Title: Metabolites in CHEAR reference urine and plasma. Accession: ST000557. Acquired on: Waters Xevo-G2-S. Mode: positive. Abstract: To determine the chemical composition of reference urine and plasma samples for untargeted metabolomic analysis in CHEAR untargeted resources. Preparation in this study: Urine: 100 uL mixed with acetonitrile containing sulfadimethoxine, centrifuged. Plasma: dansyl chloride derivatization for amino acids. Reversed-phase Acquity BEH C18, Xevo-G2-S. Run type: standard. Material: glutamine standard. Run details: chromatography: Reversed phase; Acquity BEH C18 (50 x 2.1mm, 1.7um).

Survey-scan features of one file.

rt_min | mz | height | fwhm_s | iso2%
9.81 | 269.965 | 1.4e2 | 11 | -
9.81 | 425.158 | 1.3e2 | 15 | -
9.81 | 455.223 | 1.2e2 | 10 | -
9.81 | 136.079 | 1.1e2 | 8 | -
9.81 | 539.275 | 8.5e1 | 6 | -
9.81 | 1175.486 | 6.9e1 | 8 | -
9.81 | 1133.397 | 6.8e1 | 12 | -
9.82 | 579.237 | 8.5e2 | 16 | -
9.82 | 600.227 | 4.2e2 | 10 | -
9.82 | 556.096 | 3.0e2 | 8 | -
9.82 | 279.118 | 2.7e2 | 8 | -
9.82 | 172.102 | 2.4e2 | 7 | -
9.82 | 559.248 | 1.9e2 | 6 | -
9.82 | 538.295 | 1.6e2 | 8 | -
9.82 | 278.121 | 9.6e1 | 6 | -
9.82 | 1149.554 | 8.0e1 | 9 | -
9.84 | 191.046 | 2.6e2 | 11 | -
9.84 | 538.253 | 2.3e2 | 7 | -
9.84 | 1135.554 | 1.6e2 | 13 | -
9.84 | 601.263 | 1.3e2 | 11 | -
9.84 | 335.122 | 1.1e2 | 4 | -
9.86 | 575.255 | 5.5e2 | 5 | -
9.86 | 272.001 | 2.7e2 | 5 | -
9.86 | 582.734 | 1.7e2 | 17 | -
9.86 | 1156.504 | 1.7e2 | 4 | -
9.86 | 1115.506 | 1.1e2 | 7 | -
9.86 | 578.140 | 1.0e2 | 5 | -
9.88 | 1134.453 | 1.6e2 | 18 | -
9.88 | 97.991 | 7.8e1 | 9 | -
9.88 | 511.260 | 6.9e1 | 9 | -
9.89 | 575.747 | 2.9e2 | 6 | -
